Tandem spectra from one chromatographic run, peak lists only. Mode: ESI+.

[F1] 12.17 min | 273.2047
#1 241.1399 | 201
#2 228.1422 | 24
#3 161.0758 | 999
#4 143.0816 | 712
#5 129.1386 | 65
#6 111.0820 | 41

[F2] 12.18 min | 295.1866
#1 286.7268 | 21
#2 280.1919 | 25
#3 279.2461 | 22
#4 277.2961 | 282
#5 267.2865 | 73
#6 266.1874 | 33
#7 265.1651 | 104
#8 264.1402 | 88
#9 263.2229 | 230
#10 258.8230 | 22
#11 240.1658 | 31
#12 237.2663 | 24
#13 233.8404 | 67
#14 232.9422 | 999
#15 223.0674 | 36
#16 219.0270 | 59
#17 197.1528 | 25
#18 183.0327 | 895
#19 181.0804 | 21
#20 175.1017 | 23
#21 163.1060 | 33
#22 161.1512 | 21

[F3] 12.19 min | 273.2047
#1 241.1830 | 137
#2 230.1297 | 21
#3 229.1682 | 42
#4 228.1740 | 28
#5 161.0570 | 999
#6 143.0733 | 740
#7 129.0645 | 72
#8 111.0571 | 37

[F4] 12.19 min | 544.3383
#1 527.0831 | 570
#2 526.4066 | 999
#3 485.3333 | 69
#4 484.3340 | 66

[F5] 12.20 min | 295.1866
#1 280.2403 | 72
#2 279.3162 | 36
#3 277.2951 | 362
#4 267.2608 | 44
#5 265.1581 | 230
#6 264.2581 | 89
#7 259.1847 | 43
#8 254.1940 | 83
#9 253.3041 | 60
#10 252.1864 | 86
#11 251.1281 | 134
#12 250.2412 | 42
#13 237.1111 | 41
#14 235.1682 | 42
#15 233.9709 | 60
#16 232.8649 | 999
#17 231.2126 | 29
#18 218.9374 | 63
#19 217.2348 | 23
#20 211.2494 | 27
#21 183.0267 | 999
#22 165.0457 | 28

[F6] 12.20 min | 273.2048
#1 243.1241 | 25
#2 241.1155 | 149
#3 230.1397 | 40
#4 229.2142 | 42
#5 228.1313 | 24
#6 227.1982 | 33
#7 215.2717 | 38
#8 161.0690 | 999
#9 143.0691 | 699
#10 129.0802 | 62
#11 111.0525 | 43

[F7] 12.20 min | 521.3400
#1 504.3032 | 48
#2 503.5403 | 605
#3 502.6729 | 999

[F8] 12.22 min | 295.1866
#1 293.3053 | 31
#2 279.3448 | 48
#3 278.3030 | 36
#4 277.3471 | 345
#5 267.2740 | 105
#6 266.2760 | 39
#7 265.2013 | 144
#8 264.2465 | 207
#9 263.2904 | 263
#10 259.1488 | 35
#11 253.2482 | 61
#12 252.2184 | 116
#13 251.1526 | 95
#14 245.3011 | 60
#15 239.2255 | 25
#16 238.2399 | 118
#17 237.1865 | 32
#18 233.9196 | 74
#19 232.8975 | 999
#20 223.1331 | 61
#21 207.2324 | 30
#22 183.0889 | 839

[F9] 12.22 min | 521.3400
#1 504.1682 | 40
#2 503.2877 | 727
#3 502.5165 | 999
#4 258.2812 | 21
#5 185.1896 | 41

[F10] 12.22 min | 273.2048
#1 263.8791 | 23
#2 255.2928 | 35
#3 243.1970 | 31
#4 241.1825 | 205
#5 240.2339 | 36
#6 231.1739 | 25
#7 230.2228 | 77
#8 229.1852 | 42
#9 228.2108 | 62
#10 227.1440 | 23
#11 217.2202 | 23
#12 216.1375 | 27
#13 215.2570 | 32
#14 214.2502 | 24
#15 161.1012 | 999
#16 143.0781 | 782
#17 129.0828 | 71
#18 111.0848 | 38

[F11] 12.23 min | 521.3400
#1 503.4972 | 505
#2 502.6635 | 999
#3 185.1957 | 31

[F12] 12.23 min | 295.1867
#1 280.2054 | 46
#2 278.3346 | 23
#3 277.3145 | 205
#4 267.2312 | 48
#5 265.1443 | 143
#6 264.2016 | 86
#7 259.2615 | 22
#8 253.2087 | 20
#9 252.1621 | 33
#10 251.0934 | 85
#11 250.1772 | 57
#12 249.1921 | 29
#13 239.2183 | 25
#14 238.3002 | 34
#15 237.1994 | 37
#16 233.8716 | 62
#17 232.9271 | 999
#18 223.2355 | 20
#19 218.9568 | 50
#20 202.9775 | 20
#21 199.1627 | 30
#22 183.0795 | 344

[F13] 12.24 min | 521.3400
#1 504.2721 | 27
#2 503.4019 | 942
#3 502.5279 | 999
#4 461.4122 | 24
#5 185.1941 | 33

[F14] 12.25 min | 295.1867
#1 280.2393 | 83
#2 279.2591 | 40
#3 277.2687 | 232
#4 267.2286 | 40
#5 266.2525 | 51
#6 265.1685 | 140
#7 264.2383 | 104
#8 263.2390 | 179
#9 254.2284 | 42
#10 253.2025 | 45
#11 252.1767 | 83
#12 251.0944 | 88
#13 249.2093 | 29
#14 245.2971 | 46
#15 239.2392 | 41
#16 238.2693 | 54
#17 237.2390 | 32
#18 233.9788 | 103
#19 232.8850 | 999
#20 223.0878 | 26
#21 218.9553 | 50
#22 183.0912 | 254

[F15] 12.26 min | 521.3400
#1 503.4879 | 492
#2 502.6541 | 999
#3 185.1307 | 28

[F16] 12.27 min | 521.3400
#1 503.6513 | 471
#2 502.7243 | 999
#3 461.4039 | 24
#4 185.1976 | 25

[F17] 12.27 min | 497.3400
#1 479.9550 | 32
#2 479.3533 | 661
#3 478.3987 | 999
#4 185.0662 | 156

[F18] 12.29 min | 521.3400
#1 503.5898 | 527
#2 502.6558 | 999
#3 461.3576 | 30
#4 185.1262 | 27

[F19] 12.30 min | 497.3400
#1 479.9958 | 35
#2 479.3681 | 690
#3 478.4299 | 999
#4 185.1113 | 111

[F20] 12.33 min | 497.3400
#1 479.5248 | 559
#2 478.6565 | 999
#3 185.1796 | 39

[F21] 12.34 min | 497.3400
#1 480.0640 | 48
#2 479.3857 | 999
#3 258.2019 | 25
#4 185.0784 | 116

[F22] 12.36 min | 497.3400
#1 480.0384 | 30
#2 479.3810 | 718
#3 185.0938 | 77
#4 184.1182 | 999

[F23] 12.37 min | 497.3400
#1 479.3820 | 999
#2 185.0699 | 76
#3 184.0969 | 867

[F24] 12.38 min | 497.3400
#1 479.3922 | 639
#2 478.4236 | 999
#3 185.0978 | 46
#4 184.1158 | 457

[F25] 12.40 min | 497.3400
#1 479.3736 | 999
#2 478.3955 | 932
#3 185.0666 | 77
#4 184.0623 | 531

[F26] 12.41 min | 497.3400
#1 480.0056 | 23
#2 479.3781 | 722
#3 478.4148 | 999
#4 185.0762 | 50
#5 184.1052 | 463

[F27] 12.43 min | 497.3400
#1 479.4028 | 252
#2 478.6615 | 999
#3 184.1337 | 239

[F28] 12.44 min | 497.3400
#1 480.1790 | 33
#2 479.3844 | 695
#3 478.4479 | 999
#4 185.1142 | 52
#5 184.1062 | 475

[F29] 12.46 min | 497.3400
#1 479.3406 | 265
#2 478.5738 | 999
#3 185.0690 | 22
#4 184.1021 | 228

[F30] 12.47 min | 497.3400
#1 479.9602 | 39
#2 479.3283 | 976
#3 478.3754 | 999
#4 185.0745 | 82
#5 184.0652 | 527

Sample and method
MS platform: LTQ Orbitrap Velos (Thermo Scientific)
Preparation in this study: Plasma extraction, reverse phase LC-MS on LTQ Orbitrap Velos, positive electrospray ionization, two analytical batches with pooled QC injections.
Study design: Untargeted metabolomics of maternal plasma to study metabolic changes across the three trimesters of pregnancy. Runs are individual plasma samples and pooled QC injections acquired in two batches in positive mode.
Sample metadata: run type: pooled QC
Data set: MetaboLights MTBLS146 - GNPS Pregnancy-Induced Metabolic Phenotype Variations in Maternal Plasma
